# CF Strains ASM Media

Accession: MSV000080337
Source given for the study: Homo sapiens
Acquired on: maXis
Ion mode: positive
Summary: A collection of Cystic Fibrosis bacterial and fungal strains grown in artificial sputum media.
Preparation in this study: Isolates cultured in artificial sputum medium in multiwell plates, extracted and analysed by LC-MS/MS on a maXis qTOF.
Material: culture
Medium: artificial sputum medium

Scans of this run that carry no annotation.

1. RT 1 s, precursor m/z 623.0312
#mz	Rel. Int.
540.005	100
623.032	83
477.990	35
558.016	33
393.970	21
475.992	21
415.973	17
455.990	16
478.987	13
351.957	12

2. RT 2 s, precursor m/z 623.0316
#mz	Rel. Int.
623.030	100
540.007	67
477.989	35
558.014	31
475.993	29
541.008	21
415.969	17
289.944	13
413.976	12
331.951	12

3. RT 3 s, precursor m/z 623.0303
#mz	Rel. Int.
623.031	100
540.006	95
477.990	36
393.971	32
475.996	25
558.013	24
541.009	18
455.989	16
351.960	16
415.975	16

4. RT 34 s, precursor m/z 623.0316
#mz	Rel. Int.
623.033	100
540.007	64
558.015	31
475.996	31
477.989	28
125.991	15
269.939	14
455.990	12
289.937	10
351.959	10

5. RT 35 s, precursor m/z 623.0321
#mz	Rel. Int.
540.005	100
623.031	99
477.990	56
475.993	44
455.987	36
541.010	35
331.951	26
393.970	21
558.024	20
415.973	18

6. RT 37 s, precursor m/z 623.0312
#mz	Rel. Int.
623.032	100
540.005	74
477.988	34
558.020	25
475.991	21
393.969	21
331.953	13
290.928	12
541.014	10
413.977	10

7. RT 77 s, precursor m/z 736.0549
#mz	Rel. Int.
644.011	100
115.037	15
593.914	12
666.944	12
436.938	12
499.838	11
500.897	10
396.758	10
623.004	10
216.962	10

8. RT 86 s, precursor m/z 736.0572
#mz	Rel. Int.
644.010	100
555.238	13
113.967	13
588.983	12
532.927	11
622.025	11
115.035	11
625.254	11
475.168	11
544.684	10

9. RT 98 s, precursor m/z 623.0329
#mz	Rel. Int.
540.009	100
623.032	90
477.989	57
475.994	34
558.016	34
455.985	23
125.993	16
413.978	16
393.973	14
415.977	13

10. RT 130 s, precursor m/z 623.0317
#mz	Rel. Int.
623.029	100
540.005	79
477.988	50
455.986	34
558.018	34
475.992	24
331.952	20
393.970	19
541.005	17
227.987	16

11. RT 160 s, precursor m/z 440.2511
#mz	Rel. Int.
233.068	100
234.071	25
127.087	11
207.135	10
138.971	9
86.099	8
379.121	8
130.066	8
134.064	8
356.129	8

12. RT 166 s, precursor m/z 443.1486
#mz	Rel. Int.
233.068	100
234.070	34
197.138	22
169.133	17
116.069	17
175.122	17
102.077	15
298.121	15
141.107	15
425.680	14

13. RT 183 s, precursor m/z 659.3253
#mz	Rel. Int.
231.098	100
298.142	27
317.161	23
232.093	20
344.180	19
401.245	19
383.234	19
344.994	17
175.064	16
659.321	16

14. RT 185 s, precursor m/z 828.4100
#mz	Rel. Int.
488.196	100
471.170	20
489.201	18
570.235	17
341.215	14
510.261	12
344.186	11
587.265	11
341.149	11
546.128	11

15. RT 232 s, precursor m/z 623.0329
#mz	Rel. Int.
623.030	100
540.009	60
477.991	31
558.016	23
351.963	18
413.973	17
541.013	14
331.947	12
393.975	11
455.990	10

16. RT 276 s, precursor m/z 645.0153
#mz	Rel. Int.
645.024	100
363.171	50
351.791	44
553.053	41
483.154	39
223.095	39
265.143	39
456.117	38
271.126	36
518.901	36

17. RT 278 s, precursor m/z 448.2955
#mz	Rel. Int.
448.298	100
202.065	41
146.028	40
265.007	39
314.063	37
298.184	35
435.037	34
372.201	33
239.081	32
175.091	31

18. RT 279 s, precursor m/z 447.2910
#mz	Rel. Int.
447.294	100
130.059	16
129.113	15
153.175	13
287.137	13
391.115	13
245.987	12
325.222	12
194.023	11
259.971	11

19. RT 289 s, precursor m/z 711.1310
#mz	Rel. Int.
225.065	100
207.054	49
208.060	30
274.050	30
384.039	29
282.025	22
273.052	22
353.093	22
243.106	20
269.028	20

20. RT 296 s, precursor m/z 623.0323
#mz	Rel. Int.
623.033	100
540.004	64
477.991	29
455.994	23
413.969	22
558.019	21
393.969	20
351.954	17
373.961	16
457.981	15

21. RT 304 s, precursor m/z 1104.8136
#mz	Rel. Int.
562.896	100
564.895	49
560.896	41
563.903	25
543.906	21
542.913	18
394.959	14
561.908	14
376.937	12
484.965	12

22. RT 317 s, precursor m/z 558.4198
#mz	Rel. Int.
211.087	100
398.093	43
349.063	39
117.096	22
350.066	20
212.095	17
542.128	16
541.142	14
399.098	12
99.084	11

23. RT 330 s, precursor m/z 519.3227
#mz	Rel. Int.
260.165	100
261.172	24
270.841	12
266.158	11
261.212	10
244.167	10
247.055	9
226.068	9
381.315	9
102.095	9

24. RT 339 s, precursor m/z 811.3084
#mz	Rel. Int.
425.133	100
426.142	37
409.161	11
621.229	11
428.461	10
524.317	10
410.169	9
427.132	9
194.076	9
280.778	9

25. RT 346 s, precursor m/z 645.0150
#mz	Rel. Int.
333.165	100
334.170	42
337.233	21
338.237	15
335.212	12
167.083	10
335.157	10
515.086	10
341.315	10
177.088	10

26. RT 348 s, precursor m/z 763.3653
#mz	Rel. Int.
453.189	100
454.194	29
333.167	27
337.234	17
455.207	8
279.135	7
285.115	7
506.116	7
519.021	7
184.076	7

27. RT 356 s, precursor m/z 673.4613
#mz	Rel. Int.
359.215	100
341.208	97
357.201	31
360.221	29
333.989	26
337.232	17
342.210	14
342.243	13
323.010	13
358.201	12

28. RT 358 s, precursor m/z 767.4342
#mz	Rel. Int.
453.188	100
454.195	20
337.231	16
455.195	16
452.042	9
116.155	8
668.054	8
453.272	7
133.065	7
451.177	7

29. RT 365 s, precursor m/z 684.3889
#mz	Rel. Int.
270.185	100
271.189	24
268.168	10
437.191	4
272.189	2

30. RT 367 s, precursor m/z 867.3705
#mz	Rel. Int.
453.167	100
454.171	17
455.169	16
437.194	10
454.218	5
437.238	5
456.169	5
451.169	4
453.299	3
217.114	3

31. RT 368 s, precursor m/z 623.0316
#mz	Rel. Int.
623.029	100
540.008	91
477.987	50
437.192	25
475.990	24
558.014	22
478.976	19
457.982	17
455.975	14
438.184	13

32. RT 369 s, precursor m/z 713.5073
#mz	Rel. Int.
299.306	100
282.278	26
300.308	20
437.192	16
283.281	11
438.199	9
300.350	8
280.267	8
439.197	7
296.193	6

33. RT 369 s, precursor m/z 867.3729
#mz	Rel. Int.
453.165	100
454.171	27
437.190	21
455.174	13
438.192	10
605.550	9
453.247	7
368.773	6
151.008	5
775.123	5

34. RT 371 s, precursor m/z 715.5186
#mz	Rel. Int.
299.303	100
282.279	24
437.193	22
300.309	17
117.089	15
438.195	12
577.529	12
141.072	10
713.290	10
297.066	9

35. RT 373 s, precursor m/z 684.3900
#mz	Rel. Int.
270.183	100
272.201	96
271.188	26
273.201	15
273.241	15
295.232	11
151.006	11
320.180	11
283.154	10
524.176	9

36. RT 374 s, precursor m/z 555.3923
#mz	Rel. Int.
284.200	100
285.204	32
272.200	31
270.184	27
273.203	14
271.190	7
159.071	6
284.256	4
286.203	3
244.160	3

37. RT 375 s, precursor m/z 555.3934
#mz	Rel. Int.
284.200	100
270.184	61
272.200	59
288.194	35
285.203	24
273.210	18
283.840	10
126.058	9
271.188	9
387.918	9

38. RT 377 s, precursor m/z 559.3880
#mz	Rel. Int.
272.200	100
288.195	77
289.197	30
270.184	28
273.204	19
271.194	14
292.163	12
284.202	12
261.125	11
415.100	9

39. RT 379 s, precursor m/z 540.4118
#mz	Rel. Int.
272.201	100
270.184	84
271.187	28
185.080	11
273.205	9
457.145	9
89.057	8
359.043	6
157.120	6
120.078	6

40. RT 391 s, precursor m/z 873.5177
#mz	Rel. Int.
595.333	100
596.333	59
539.268	26
597.338	22
317.140	19
354.170	14
335.151	12
353.166	10
596.436	10
184.075	9

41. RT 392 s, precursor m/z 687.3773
#mz	Rel. Int.
409.189	100
335.153	36
317.140	30
356.096	24
353.164	18
410.190	18
336.158	15
354.093	14
595.335	14
298.224	12

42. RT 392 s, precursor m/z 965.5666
#mz	Rel. Int.
409.189	100
410.193	22
687.377	19
595.335	19
317.142	9
617.049	8
923.029	8
316.374	8
117.060	8
239.151	8

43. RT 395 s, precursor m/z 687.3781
#mz	Rel. Int.
409.190	100
317.137	24
323.158	24
335.150	24
282.276	16
411.172	15
345.230	15
211.203	14
268.116	13
336.226	13

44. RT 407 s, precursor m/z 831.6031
#mz	Rel. Int.
184.072	100
291.213	19
175.134	15
115.075	13
403.314	12
201.016	12
251.180	12
713.666	12
829.042	12
577.567	11

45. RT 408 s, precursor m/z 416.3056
#mz	Rel. Int.
165.089	100
333.990	38
320.996	30
289.016	23
184.067	22
297.200	20
181.122	19
307.025	19
239.108	17
187.032	14

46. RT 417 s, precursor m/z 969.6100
#mz	Rel. Int.
673.378	100
674.377	25
675.380	14
198.114	6
359.283	6
579.273	5
605.264	5
189.093	5
678.047	5
319.216	5

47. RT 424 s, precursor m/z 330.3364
#mz	Rel. Int.
286.217	100
314.213	80
330.338	32
315.212	29
258.146	26
270.181	25
312.322	23
287.223	20
186.095	19
256.181	16

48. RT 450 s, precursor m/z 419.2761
#mz	Rel. Int.
419.276	100
320.996	16
289.006	15
173.964	13
330.043	12
114.962	11
192.131	10
286.987	10
175.077	10
80.047	9

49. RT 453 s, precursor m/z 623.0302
#mz	Rel. Int.
623.034	100
540.003	90
323.254	40
477.991	33
558.018	32
242.282	25
319.224	24
125.995	22
111.046	20
331.954	20

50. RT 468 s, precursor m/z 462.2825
#mz	Rel. Int.
462.280	100
350.155	38
402.258	37
208.133	31
181.122	28
290.136	27
226.144	26
162.126	25
205.091	23
182.122	21

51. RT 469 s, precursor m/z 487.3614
#mz	Rel. Int.
487.362	100
242.279	17
227.088	13
327.143	13
429.116	12
85.068	12
125.064	12
210.121	11
225.075	11
239.090	11

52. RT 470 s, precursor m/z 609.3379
#mz	Rel. Int.
609.337	100
311.253	25
467.363	23
339.298	20
551.371	18
215.935	17
321.260	17
125.106	17
307.220	17
300.319	16

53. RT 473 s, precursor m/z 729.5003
#mz	Rel. Int.
376.245	100
591.531	33
377.249	26
184.074	22
592.536	9
378.252	8
382.273	5
316.217	4
727.468	4
726.527	4

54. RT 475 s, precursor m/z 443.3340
#mz	Rel. Int.
443.331	100
283.264	18
237.123	14
122.094	12
66.963	12
233.105	11
96.086	10
424.315	10
181.128	10
233.146	10

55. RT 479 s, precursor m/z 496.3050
#mz	Rel. Int.
260.164	100
261.169	20
239.139	12
285.151	8
233.195	8
297.148	8
87.046	8
162.052	7
234.150	7
272.171	7

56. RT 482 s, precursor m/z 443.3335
#mz	Rel. Int.
443.336	100
148.116	11
340.313	11
229.033	10
312.891	9
135.081	9
248.065	9
120.911	9
282.085	8
94.063	8

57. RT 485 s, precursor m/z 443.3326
#mz	Rel. Int.
443.331	100
193.202	13
234.152	10
135.120	9
317.188	9
188.073	9
230.887	9
165.123	9
300.140	9
205.177	8

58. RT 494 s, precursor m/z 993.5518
#mz	Rel. Int.
519.260	100
520.267	30
521.295	18
366.147	8
260.169	8
993.543	8
315.223	8
423.873	8
519.344	8
540.257	8

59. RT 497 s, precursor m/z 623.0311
#mz	Rel. Int.
623.029	100
540.006	87
558.015	45
455.989	36
393.970	33
413.973	29
331.950	27
475.989	24
329.964	24
477.990	23

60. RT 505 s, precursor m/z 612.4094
#mz	Rel. Int.
612.407	100
186.124	34
157.103	25
117.090	21
175.131	19
331.212	18
447.296	17
389.250	15
313.198	13
609.339	13
